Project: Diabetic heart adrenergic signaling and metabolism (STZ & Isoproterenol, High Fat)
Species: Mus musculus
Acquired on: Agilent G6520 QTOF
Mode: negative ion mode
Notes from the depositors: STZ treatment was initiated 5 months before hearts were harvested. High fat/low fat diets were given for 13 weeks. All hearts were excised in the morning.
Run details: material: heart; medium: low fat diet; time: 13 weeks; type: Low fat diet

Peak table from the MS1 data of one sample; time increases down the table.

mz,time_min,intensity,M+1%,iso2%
368.749,12.70,1.4e3,-,-
416.752,12.70,9.1e2,-,-
461.268,12.70,8.1e2,-,-
278.842,12.71,1.9e3,-,-
253.214,12.71,7.8e2,-,-
442.126,12.73,1.4e3,-,-
222.882,12.75,1.4e3,-,-
312.790,12.75,1.2e3,-,-
112.894,12.76,9.7e2,-,-
111.016,12.76,9.3e2,-,-
325.021,12.76,9.2e2,-,-
862.507,12.78,1.4e3,-,-
243.068,12.78,8.4e2,-,-
432.723,12.78,7.9e2,-,-
327.224,12.80,8.8e2,-,-
230.840,12.81,1.5e3,-,-
192.952,12.81,9.4e2,-,-
515.265,12.81,8.5e2,-,-
405.151,12.83,1.3e3,-,-
308.092,12.85,1.5e3,-,-
342.818,12.85,1.3e3,-,-
374.769,12.85,1.1e3,-,-
352.777,12.86,1.5e3,-,-
248.969,12.86,1.2e3,-,-
873.472,12.88,1.2e3,47,-
515.273,12.88,8.2e2,-,-
230.909,12.90,9.3e2,-,-
296.813,12.91,1.7e3,-,-
188.900,12.93,1.4e3,-,-
368.752,12.93,1.3e3,-,-
336.807,12.93,9.0e2,-,-
864.551,12.93,8.7e2,64,-
292.822,12.95,1.8e3,-,-
260.874,12.95,1.1e3,-,-
334.815,12.95,9.3e2,-,-
210.909,12.95,7.9e2,-,-
312.790,12.96,1.4e3,-,-
487.271,12.96,1.1e3,-,-
280.837,12.96,8.6e2,-,-
959.956,12.98,1.4e3,-,-
196.916,12.98,9.4e2,-,-
416.752,12.98,9.1e2,-,-
294.815,13.00,3.0e3,-,-
290.083,13.00,1.4e3,30,-
249.020,13.00,1.1e3,-,-
304.771,13.00,1.0e3,-,-
270.845,13.00,9.2e2,-,-
426.710,13.00,8.5e2,-,-
154.912,13.01,3.7e3,-,-
310.789,13.01,2.0e3,-,-
156.910,13.01,1.5e3,-,-
350.780,13.01,1.3e3,-,-
288.797,13.01,8.4e2,-,-
195.046,13.03,2.4e3,-,-
337.071,13.03,1.5e3,-,-
222.882,13.03,1.5e3,-,-
284.261,13.03,8.2e2,-,-
432.728,13.05,1.0e3,-,-
176.042,13.05,8.1e2,-,-
358.792,13.06,1.6e3,-,-
212.870,13.06,1.5e3,-,-
286.802,13.06,8.6e2,-,-
856.491,13.06,8.5e2,-,-
1159.969,13.06,7.8e2,-,-
410.744,13.08,8.2e2,-,-
503.262,13.10,9.0e2,-,-
302.774,13.10,7.7e2,-,-
443.123,13.13,1.8e3,-,-
180.949,13.13,1.1e3,-,-
60.992,13.15,1.9e3,-,-
260.875,13.15,1.1e3,-,-
249.024,13.15,9.5e2,-,-
134.891,13.15,8.8e2,-,-
441.124,13.16,3.6e3,-,-
196.916,13.16,9.8e2,-,-
370.746,13.16,9.5e2,-,-
215.026,13.16,8.8e2,-,-
312.787,13.18,1.5e3,-,-
366.753,13.18,1.0e3,-,-
238.856,13.20,2.5e3,-,-
282.246,13.20,1.5e3,-,-
114.977,13.20,1.4e3,-,-
188.899,13.20,1.4e3,-,-
334.813,13.21,8.7e2,-,-
114.923,13.23,1.5e3,-,-
192.952,13.23,1.2e3,-,-
862.517,13.25,1.5e3,-,-
374.766,13.25,1.4e3,-,-
72.969,13.25,1.3e3,-,-
94.978,13.25,9.1e2,-,-
276.848,13.26,2.2e3,-,-
790.516,13.26,1.2e3,-,-
461.256,13.26,1.1e3,-,-
489.263,13.26,1.0e3,-,-
253.212,13.26,9.8e2,-,-
515.274,13.26,8.1e2,-,-
228.843,13.28,1.7e3,-,-
249.018,13.28,8.9e2,-,-
352.776,13.29,1.4e3,-,-
270.841,13.29,8.9e2,-,-
247.036,13.33,1.2e3,-,-
116.032,13.33,1.1e3,-,-
260.111,13.33,1.1e3,-,-
110.897,13.34,3.3e3,-,-
238.855,13.34,2.2e3,-,-
292.824,13.34,1.9e3,-,-
117.016,13.34,1.6e3,-,-
196.920,13.36,1.0e3,-,-
362.045,13.36,8.4e2,-,-
503.264,13.38,8.6e2,-,-
864.555,13.38,8.0e2,-,-
325.024,13.39,8.1e2,-,-
288.800,13.39,7.9e2,-,-
154.940,13.41,2.8e3,-,-
132.936,13.41,2.7e3,-,-
214.867,13.41,9.5e2,-,-
959.957,13.43,1.4e3,-,-
529.278,13.43,9.3e2,-,-
198.899,13.43,7.9e2,-,-
862.509,13.44,1.3e3,-,-
374.771,13.44,9.5e2,-,-
334.819,13.44,7.8e2,-,-
887.542,13.46,8.5e2,-,-
260.874,13.48,8.7e2,-,-
304.770,13.49,8.7e2,-,-
461.263,13.49,7.9e2,-,-
470.246,13.54,1.0e3,-,-
280.231,13.59,1.5e3,-,-
405.150,13.61,1.1e3,-,-
154.938,13.63,2.8e3,-,-
461.260,13.63,9.4e2,-,-
503.259,13.63,9.1e2,-,-
230.908,13.63,7.8e2,-,-
188.902,13.64,1.6e3,-,-
529.279,13.64,9.8e2,-,-
286.803,13.64,7.7e2,-,-
501.258,13.68,8.2e2,-,-
278.841,13.69,1.4e3,-,-
442.128,13.69,9.5e2,-,-
207.065,13.71,2.1e3,-,-
196.915,13.73,8.3e2,-,-
230.905,13.73,8.0e2,-,-
487.271,13.74,1.3e3,-,-
232.914,13.76,8.4e2,-,-
333.053,13.79,2.4e3,-,-
204.967,13.81,1.0e3,-,-
433.285,13.81,9.7e2,-,-
249.020,13.81,8.4e2,-,-
238.858,13.83,1.7e3,-,-
443.122,13.84,1.3e3,-,-
247.037,13.84,1.1e3,-,-
447.258,13.84,7.9e2,-,-
270.840,13.84,7.7e2,-,-
862.525,13.86,1.1e3,-,-
258.913,13.86,1.0e3,-,-
895.571,13.91,1.1e3,-,-
283.907,13.93,8.4e2,-,-
291.918,13.94,2.0e3,-,-
245.912,13.94,1.8e3,-,-
211.965,13.94,9.1e2,-,-
837.367,13.94,9.0e2,-,-
365.850,13.94,8.7e2,-,-
180.950,13.94,8.2e2,-,-
227.940,13.96,3.8e3,-,-
243.914,13.96,3.7e3,-,-
209.973,13.96,2.5e3,-,-
307.894,13.96,2.4e3,-,-
189.984,13.96,2.3e3,-,-
134.892,13.96,2.0e3,-,-
267.956,13.96,1.7e3,-,-
229.937,13.96,1.4e3,-,-
191.982,13.96,9.4e2,-,-
325.001,13.97,3.7e3,-,-
225.948,13.97,3.4e3,-,-
251.984,13.97,1.5e3,-,-
495.987,13.97,7.8e2,-,-
364.953,13.97,7.8e2,-,-
346.980,13.99,2.2e3,-,-
511.970,13.99,1.2e3,-,-
380.933,13.99,1.2e3,-,-
458.032,13.99,1.1e3,-,-
136.889,13.99,8.5e2,-,-
211.968,13.99,8.0e2,-,-
379.930,13.99,7.7e2,-,-
360.992,14.01,2.7e3,-,-
394.944,14.01,1.5e3,-,-
510.003,14.01,1.5e3,-,-
205.958,14.01,1.1e3,-,-
474.009,14.01,9.9e2,-,-
585.916,14.01,8.8e2,-,-
525.979,14.02,1.7e3,-,-
547.963,14.02,1.4e3,-,-
221.969,14.02,1.3e3,-,-
561.978,14.04,2.0e3,-,-
323.040,14.04,1.7e3,-,-
583.958,14.04,1.0e3,-,-
539.991,14.06,2.5e3,-,-
524.017,14.06,2.1e3,-,-
546.003,14.07,1.0e3,-,-
100.039,14.07,8.4e2,-,-
